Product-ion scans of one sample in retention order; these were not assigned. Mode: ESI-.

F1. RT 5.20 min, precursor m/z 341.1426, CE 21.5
over 50% | 341.1427
10 to 50% | 146.9220, 149.9356
up to 10% | 90.9320, 115.9189, 116.9273, 192.9286, 193.9256, 206.8742, 207.8721

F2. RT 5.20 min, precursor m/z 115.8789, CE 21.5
over 50% | 99.9243
up to 10% | 115.8774

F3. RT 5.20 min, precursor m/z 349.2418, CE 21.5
over 50% | 349.2417
10 to 50% | 69.4177
up to 10% | 89.5158, 93.7179, 97.2672, 113.0715, 123.6204, 127.5002, 239.6868, 321.5925

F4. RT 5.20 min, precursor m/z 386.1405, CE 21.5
over 50% | 341.1425
10 to 50% | 99.9242, 100.9324, 115.9194, 144.9221
up to 10% | 89.0787, 199.8511

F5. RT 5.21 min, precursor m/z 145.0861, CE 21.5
over 50% | 100.9322, 115.9193
10 to 50% | 116.9194
up to 10% | 99.9246, 101.0593, 101.9322, 116.9272

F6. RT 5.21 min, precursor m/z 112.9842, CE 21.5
over 50% | 68.9942
10 to 50% | 112.9842

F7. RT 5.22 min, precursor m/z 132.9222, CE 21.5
over 50% | 115.9193
10 to 50% | 132.9222
up to 10% | 100.9322, 116.9195

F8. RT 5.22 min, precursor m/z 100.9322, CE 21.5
over 50% | 100.9321
up to 10% | 69.8018

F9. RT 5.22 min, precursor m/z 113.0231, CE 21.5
over 50% | 68.9942

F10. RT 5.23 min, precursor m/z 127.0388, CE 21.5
over 50% | 71.0101, 71.0142, 83.0488
10 to 50% | 59.9286

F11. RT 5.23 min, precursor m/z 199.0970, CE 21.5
over 50% | 99.9248, 155.1069, 199.0970
10 to 50% | 66.0388, 96.9247, 97.9297, 110.9418, 156.8936

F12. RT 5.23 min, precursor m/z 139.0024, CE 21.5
over 50% | 111.0071, 139.0023
10 to 50% | 51.9347

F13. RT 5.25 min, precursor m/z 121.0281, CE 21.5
over 50% | 121.0282
up to 10% | 68.0580, 94.0286

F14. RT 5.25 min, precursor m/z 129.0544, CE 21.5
over 50% | 85.0278, 99.9244, 101.0227, 129.0545
10 to 50% | 84.9837

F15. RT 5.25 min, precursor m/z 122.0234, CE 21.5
over 50% | 70.0086, 122.0236
10 to 50% | 70.0129, 94.0283
up to 10% | 116.0254

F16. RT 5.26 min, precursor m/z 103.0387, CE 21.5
over 50% | 57.0331, 100.9244, 103.0386
10 to 50% | 59.0122, 67.8990, 90.0749, 99.9246

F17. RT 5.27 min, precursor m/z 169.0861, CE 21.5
over 50% | 125.0958, 169.0858
10 to 50% | 125.0596
up to 10% | 71.0487, 80.0009, 97.0644, 134.8934, 137.8185

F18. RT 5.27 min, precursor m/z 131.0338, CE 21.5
over 50% | 113.9248
10 to 50% | 71.0435, 85.0644, 87.0437, 99.9244, 131.0337
up to 10% | 71.0469, 98.9377

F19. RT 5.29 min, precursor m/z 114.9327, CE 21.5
over 50% | 99.9243, 114.9327
10 to 50% | 68.9943, 97.9299

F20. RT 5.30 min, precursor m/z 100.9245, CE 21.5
over 50% | 100.9246
up to 10% | 83.9293

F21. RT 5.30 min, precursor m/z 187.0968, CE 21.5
over 50% | 187.0968
10 to 50% | 125.0959
up to 10% | 59.0124, 99.9241, 113.9248, 126.0996, 143.8982, 158.8921, 159.8929, 169.0858

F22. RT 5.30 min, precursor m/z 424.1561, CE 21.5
over 50% | 99.9243, 144.9223, 379.1583
10 to 50% | 100.9322, 115.9194
up to 10% | 91.8764, 116.9271, 371.1956, 393.1414, 414.8131

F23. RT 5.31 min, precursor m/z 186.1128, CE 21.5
over 50% | 125.0958, 186.1127
up to 10% | 64.0819, 64.9191, 142.0942, 142.8968, 158.8921

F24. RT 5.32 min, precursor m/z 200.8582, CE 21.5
over 50% | 200.8583
up to 10% | 99.9243

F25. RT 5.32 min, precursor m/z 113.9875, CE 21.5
over 50% | 68.9942, 69.9976
10 to 50% | 97.9298, 113.9875
up to 10% | 82.0270, 100.8536

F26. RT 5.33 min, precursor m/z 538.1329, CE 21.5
over 50% | 99.9243, 199.8503, 200.8582, 379.1587
up to 10% | 115.9195, 116.9271, 156.9586, 158.9741, 258.9002, 479.0829

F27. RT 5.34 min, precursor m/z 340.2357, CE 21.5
over 50% | 340.2363
up to 10% | 71.0766, 71.0808, 90.9317, 146.9220, 158.9744, 163.1124, 192.9281, 206.8733, 222.8410

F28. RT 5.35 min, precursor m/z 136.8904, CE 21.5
over 50% | 136.8905
up to 10% | 86.8834, 93.0332

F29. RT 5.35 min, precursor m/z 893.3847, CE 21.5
over 50% | 115.9193, 158.9744
10 to 50% | 100.9322

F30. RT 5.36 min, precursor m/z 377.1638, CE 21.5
over 50% | 377.1638
up to 10% | 97.9298, 98.9379, 113.9249, 114.9329, 135.9940, 173.1161, 333.1740, 359.1513, 373.1334

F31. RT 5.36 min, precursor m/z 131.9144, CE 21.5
over 50% | 115.9193
up to 10% | 99.9243, 100.9321

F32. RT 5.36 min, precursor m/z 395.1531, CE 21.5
over 50% | 395.1532
10 to 50% | 115.9194, 363.1634
up to 10% | 100.9321, 116.9273, 255.2230

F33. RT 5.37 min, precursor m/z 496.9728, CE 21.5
over 50% | 155.9736, 172.1527, 181.9144, 310.1317

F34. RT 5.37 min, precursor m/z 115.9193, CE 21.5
over 50% | 115.9193
10 to 50% | 99.9243

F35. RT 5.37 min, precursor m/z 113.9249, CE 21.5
over 50% | 113.9249
10 to 50% | 68.9942, 69.9976, 97.9298
up to 10% | 70.0284, 107.0493

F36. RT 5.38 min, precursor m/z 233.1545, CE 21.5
over 50% | 233.1541
up to 10% | 70.9288, 70.9330, 99.0077, 159.0649, 162.7967

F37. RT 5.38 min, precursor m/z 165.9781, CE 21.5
over 50% | 165.9781
up to 10% | 90.0441, 94.0369, 104.0856

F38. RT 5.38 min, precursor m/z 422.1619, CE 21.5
over 50% | 97.9298, 377.1639
10 to 50% | 98.9378, 113.9248, 114.9327, 142.9276
up to 10% | 94.0499, 149.8837, 304.2965, 339.3617

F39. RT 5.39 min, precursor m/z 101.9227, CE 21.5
over 50% | 99.9244, 101.9227

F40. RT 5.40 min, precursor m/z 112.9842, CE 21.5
over 50% | 68.9942
10 to 50% | 112.9842

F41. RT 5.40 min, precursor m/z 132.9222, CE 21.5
over 50% | 115.9193
10 to 50% | 100.9321, 132.9221
up to 10% | 116.9194

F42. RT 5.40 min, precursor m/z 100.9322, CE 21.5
over 50% | 100.9321
up to 10% | 83.9291

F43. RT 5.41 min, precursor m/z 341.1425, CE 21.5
over 50% | 341.1427
up to 10% | 116.9270, 146.9222, 149.9360, 158.9745, 192.9269, 193.9257, 206.8738, 207.8721, 222.8404

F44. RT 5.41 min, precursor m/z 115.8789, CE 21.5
over 50% | 99.9243
up to 10% | 115.8821

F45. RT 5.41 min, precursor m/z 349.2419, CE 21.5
over 50% | 349.2419
up to 10% | 158.9609, 171.8846, 173.0683, 173.0837, 246.8165

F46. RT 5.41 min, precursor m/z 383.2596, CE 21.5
over 50% | 383.2592
up to 10% | 55.7952, 70.5329, 70.5371, 95.2257, 106.2594, 131.7348, 172.1711, 316.3984

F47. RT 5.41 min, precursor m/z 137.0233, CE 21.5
over 50% | 93.0332, 137.0232
10 to 50% | 99.9244, 105.0318

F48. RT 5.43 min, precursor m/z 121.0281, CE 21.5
over 50% | 121.0282
10 to 50% | 70.9227
up to 10% | 70.9266, 94.0284, 108.1055

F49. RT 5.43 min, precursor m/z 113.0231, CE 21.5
over 50% | 68.9942
up to 10% | 69.3327

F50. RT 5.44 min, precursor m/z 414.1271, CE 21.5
over 50% | 379.1581
10 to 50% | 134.8934
up to 10% | 52.0835, 59.9324, 77.0381, 85.9821, 99.9249, 184.2017, 218.9807

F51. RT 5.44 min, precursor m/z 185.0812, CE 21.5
over 50% | 141.0909, 156.8940, 185.0813
10 to 50% | 125.0957, 140.8982
up to 10% | 70.8893, 81.9955, 110.1510, 116.9271, 123.0802

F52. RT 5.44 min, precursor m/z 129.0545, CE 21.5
over 50% | 71.0111, 85.0278, 99.9241
10 to 50% | 83.0484, 84.9838, 129.0546

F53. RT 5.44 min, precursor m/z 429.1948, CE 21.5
over 50% | 115.9193
10 to 50% | 100.9321, 172.9536, 371.1545, 429.1959
up to 10% | 99.0074, 99.9240, 116.9271, 220.8835, 411.1895

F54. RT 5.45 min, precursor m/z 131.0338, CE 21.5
over 50% | 113.9250
10 to 50% | 85.0644, 87.0437, 99.9244, 131.0336
up to 10% | 98.9377

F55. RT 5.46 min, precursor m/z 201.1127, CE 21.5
over 50% | 99.9243
10 to 50% | 201.1129
up to 10% | 100.9247

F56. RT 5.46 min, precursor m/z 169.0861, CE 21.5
over 50% | 125.0959
10 to 50% | 125.0596, 169.0861
up to 10% | 52.0664, 71.0487, 96.8606, 97.0646, 132.8920

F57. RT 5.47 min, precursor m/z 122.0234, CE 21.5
over 50% | 122.0234
10 to 50% | 70.6477, 94.0282
up to 10% | 51.4815, 62.9640

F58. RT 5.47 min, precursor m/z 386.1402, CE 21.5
over 50% | 341.1423
10 to 50% | 71.9247, 99.9244, 100.9320, 115.9194, 140.9087, 144.9222, 294.7470
up to 10% | 65.0403, 173.8208

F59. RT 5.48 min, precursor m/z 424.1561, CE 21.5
over 50% | 99.9243, 379.1582
10 to 50% | 100.9321, 115.9193, 144.9222
up to 10% | 116.9275

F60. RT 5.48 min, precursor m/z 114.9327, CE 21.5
over 50% | 99.9243, 114.9327
10 to 50% | 97.9298
up to 10% | 68.9941

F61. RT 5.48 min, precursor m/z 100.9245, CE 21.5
over 50% | 100.9320
10 to 50% | 99.9243, 100.9246
up to 10% | 100.9004, 100.9668

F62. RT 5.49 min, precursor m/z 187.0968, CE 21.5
over 50% | 187.0968
10 to 50% | 69.9635, 125.0958, 159.8929
up to 10% | 113.9253, 126.0994, 142.8972, 143.8977, 158.8922, 169.0854

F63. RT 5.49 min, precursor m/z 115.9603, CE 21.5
over 50% | 99.9243
10 to 50% | 69.4527
up to 10% | 69.4570

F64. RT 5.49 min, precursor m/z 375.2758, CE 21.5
over 50% | 51.9525, 121.9762, 158.9740, 219.1422, 365.9478

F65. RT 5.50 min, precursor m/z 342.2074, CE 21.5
over 50% | 149.9357, 193.9259, 342.2071
10 to 50% | 90.9322, 91.9298, 99.9243, 146.9222, 147.9200, 192.9278, 207.8713

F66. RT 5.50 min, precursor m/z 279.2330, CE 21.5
over 50% | 279.2329
up to 10% | 129.0181

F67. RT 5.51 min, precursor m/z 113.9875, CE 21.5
over 50% | 68.9942, 69.9976, 97.9299
10 to 50% | 113.9877
up to 10% | 55.9111

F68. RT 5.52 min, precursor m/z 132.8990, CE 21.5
over 50% | 115.9193
up to 10% | 100.9321, 116.9195, 132.8990

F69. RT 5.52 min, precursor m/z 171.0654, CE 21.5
over 50% | 127.0754, 171.0655
10 to 50% | 127.1114
up to 10% | 109.0646

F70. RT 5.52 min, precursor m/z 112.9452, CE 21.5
over 50% | 68.9942

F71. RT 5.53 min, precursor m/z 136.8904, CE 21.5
over 50% | 136.8905
up to 10% | 93.0331

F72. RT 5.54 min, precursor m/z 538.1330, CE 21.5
over 50% | 99.9243, 199.8501, 200.8581, 379.1579
10 to 50% | 70.0181
up to 10% | 70.0141, 116.9273, 158.9740, 258.9005, 479.0854

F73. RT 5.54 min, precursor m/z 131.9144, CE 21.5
over 50% | 115.9193
up to 10% | 99.9242, 100.9321

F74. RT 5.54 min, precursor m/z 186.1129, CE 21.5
over 50% | 125.0959, 186.1126
10 to 50% | 142.8969, 158.8920
up to 10% | 97.9137, 127.8883, 139.8885, 141.9036, 142.0941, 169.0858

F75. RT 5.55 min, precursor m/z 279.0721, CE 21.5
over 50% | 129.0181

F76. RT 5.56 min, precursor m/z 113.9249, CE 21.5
over 50% | 113.9249
10 to 50% | 68.9943, 69.9976, 97.9298

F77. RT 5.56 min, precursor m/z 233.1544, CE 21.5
over 50% | 233.1541
up to 10% | 70.9286, 83.0486, 127.0387, 157.0359, 159.0648

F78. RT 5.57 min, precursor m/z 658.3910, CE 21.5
over 50% | 379.1582
up to 10% | 116.9271

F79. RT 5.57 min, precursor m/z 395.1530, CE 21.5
over 50% | 395.1526
10 to 50% | 115.9194, 363.1632
up to 10% | 80.0275, 100.9325, 116.9272, 323.2211, 377.1431, 378.1481, 388.4390

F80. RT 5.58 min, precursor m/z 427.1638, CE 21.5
over 50% | 369.1579
10 to 50% | 70.0700, 70.0742, 323.1528, 325.1681, 351.1476, 382.1634
up to 10% | 198.9916, 291.1604, 394.9346

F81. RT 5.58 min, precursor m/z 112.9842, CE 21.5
over 50% | 68.9942
up to 10% | 112.9842

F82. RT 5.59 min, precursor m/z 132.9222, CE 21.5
over 50% | 115.9193
10 to 50% | 132.9221
up to 10% | 100.9321, 116.9195

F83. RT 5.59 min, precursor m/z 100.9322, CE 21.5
over 50% | 100.9321
10 to 50% | 99.9243, 100.9246
up to 10% | 100.9013, 100.9664

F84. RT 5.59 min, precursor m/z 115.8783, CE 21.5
over 50% | 99.9243
10 to 50% | 69.3094
up to 10% | 115.8794

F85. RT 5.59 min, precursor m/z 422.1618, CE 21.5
over 50% | 97.9297, 377.1642
10 to 50% | 98.9375, 113.9250, 142.9279, 259.7935
up to 10% | 141.8172, 199.1314, 368.8966

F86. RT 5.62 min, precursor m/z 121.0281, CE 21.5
over 50% | 121.0282
10 to 50% | 70.9231
up to 10% | 70.9265, 94.0281

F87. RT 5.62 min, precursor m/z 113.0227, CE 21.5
over 50% | 68.9942

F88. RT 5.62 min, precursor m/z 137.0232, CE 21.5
over 50% | 93.0331, 137.0232

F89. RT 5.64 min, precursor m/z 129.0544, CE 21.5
over 50% | 71.0462, 85.0280, 99.9245
10 to 50% | 62.9282, 71.0495, 101.0230, 129.0550

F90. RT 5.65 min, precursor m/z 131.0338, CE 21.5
over 50% | 113.9249
10 to 50% | 85.0643, 87.0437, 99.9242, 131.0338
up to 10% | 69.0330, 98.9377, 113.0232

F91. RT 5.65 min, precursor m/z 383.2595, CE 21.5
over 50% | 383.2592
up to 10% | 72.9691, 161.9929, 181.7925, 182.8957, 299.0792, 374.6891

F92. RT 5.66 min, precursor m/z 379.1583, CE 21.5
over 50% | 379.1583
up to 10% | 99.9245, 100.9322, 115.9191, 116.9271, 238.1691, 317.1598, 335.1699, 361.1476, 375.1275

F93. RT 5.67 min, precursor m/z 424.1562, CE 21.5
over 50% | 99.9243, 379.1582
10 to 50% | 100.9323, 115.9194, 144.9223
up to 10% | 306.0829, 338.0252, 361.1510, 379.1089, 412.3718

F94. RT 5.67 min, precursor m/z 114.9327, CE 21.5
over 50% | 99.9243, 114.9327
10 to 50% | 68.9942
up to 10% | 97.9298

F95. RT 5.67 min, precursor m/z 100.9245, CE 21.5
over 50% | 100.9246
up to 10% | 83.9296

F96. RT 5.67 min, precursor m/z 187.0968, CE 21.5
over 50% | 187.0968
10 to 50% | 125.0959
up to 10% | 99.9243, 113.9246, 126.0992, 142.8969, 143.8975, 158.8926, 159.8928, 169.0862

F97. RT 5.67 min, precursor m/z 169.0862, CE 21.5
over 50% | 125.0959
10 to 50% | 125.0595, 169.0861
up to 10% | 71.0488, 123.0802, 134.8934

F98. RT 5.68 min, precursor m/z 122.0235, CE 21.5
over 50% | 122.0236
10 to 50% | 94.0283
up to 10% | 51.9429

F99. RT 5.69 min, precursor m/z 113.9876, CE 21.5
over 50% | 68.9942, 69.9976
10 to 50% | 97.9299, 113.9876
up to 10% | 70.0282, 85.0595, 104.0174

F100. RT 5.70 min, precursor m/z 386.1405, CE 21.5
over 50% | 99.9243, 341.1431
10 to 50% | 100.9321, 115.9194, 144.9224
up to 10% | 199.8501, 381.3360

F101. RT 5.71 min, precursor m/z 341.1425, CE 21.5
over 50% | 341.1425
10 to 50% | 71.0791, 146.9224
up to 10% | 90.9321, 116.9272, 149.9358, 192.9282, 193.9255, 206.8740, 269.2852

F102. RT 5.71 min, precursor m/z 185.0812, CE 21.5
over 50% | 141.0910, 156.8939, 185.0811
10 to 50% | 99.9241, 123.0800, 125.0959, 140.8989
up to 10% | 73.0101, 116.9274, 183.0013

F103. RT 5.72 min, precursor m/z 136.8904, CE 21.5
over 50% | 136.8905
up to 10% | 93.0330

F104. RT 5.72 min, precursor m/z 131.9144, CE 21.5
over 50% | 115.9193
up to 10% | 99.9243, 100.9321

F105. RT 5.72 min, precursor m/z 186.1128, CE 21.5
over 50% | 125.0958, 186.1126
up to 10% | 83.8937, 121.8534, 127.8883, 142.8969, 158.8917

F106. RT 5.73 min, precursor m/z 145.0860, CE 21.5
over 50% | 100.9322, 115.9193
up to 10% | 83.0486, 99.9242, 101.9322, 116.9194, 116.9272

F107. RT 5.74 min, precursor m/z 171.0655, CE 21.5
over 50% | 127.0753
10 to 50% | 109.0641, 127.1115, 171.0658
up to 10% | 57.0330, 63.9725

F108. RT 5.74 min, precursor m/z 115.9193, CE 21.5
over 50% | 115.9194
10 to 50% | 99.9243

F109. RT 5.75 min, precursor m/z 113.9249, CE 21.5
over 50% | 113.9249
10 to 50% | 68.9942, 69.9976, 97.9298

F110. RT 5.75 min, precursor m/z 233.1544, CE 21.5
over 50% | 233.1542
up to 10% | 70.9319, 83.0488, 112.9383, 159.0657

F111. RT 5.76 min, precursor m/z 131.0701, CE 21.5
over 50% | 113.9248
10 to 50% | 87.0437, 99.9243, 131.0698
up to 10% | 85.0644, 98.9377, 112.8414, 113.0229

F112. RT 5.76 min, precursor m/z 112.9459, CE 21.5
over 50% | 68.9942

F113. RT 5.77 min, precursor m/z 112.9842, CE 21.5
over 50% | 68.9942
up to 10% | 112.9842

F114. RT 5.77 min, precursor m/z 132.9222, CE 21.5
over 50% | 115.9193
10 to 50% | 132.9221
up to 10% | 100.9321, 116.9194

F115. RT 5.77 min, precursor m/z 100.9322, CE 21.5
over 50% | 100.9321
10 to 50% | 99.9243, 100.9246
up to 10% | 100.8977

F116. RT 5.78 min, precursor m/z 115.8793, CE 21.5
over 50% | 99.9243
10 to 50% | 70.0092
up to 10% | 115.8776

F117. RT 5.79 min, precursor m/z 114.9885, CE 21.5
over 50% | 99.9243
up to 10% | 68.9942, 97.9299

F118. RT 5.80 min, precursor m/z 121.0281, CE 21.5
over 50% | 121.0282
10 to 50% | 70.9226
up to 10% | 94.0284, 110.0093

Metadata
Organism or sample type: Solanum lycopersicum
Mass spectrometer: Thermo Q Exactive Plus Orbitrap
Study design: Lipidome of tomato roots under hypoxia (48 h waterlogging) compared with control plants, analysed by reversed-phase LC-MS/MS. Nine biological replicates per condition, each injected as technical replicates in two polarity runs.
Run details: material: roots; extract: isopropanol/chloroform/methanol lipid extraction; method: C30 reversed phase, negative mode; strain: Moneymaker; treatment: hypoxia (48 h waterlogging)
Data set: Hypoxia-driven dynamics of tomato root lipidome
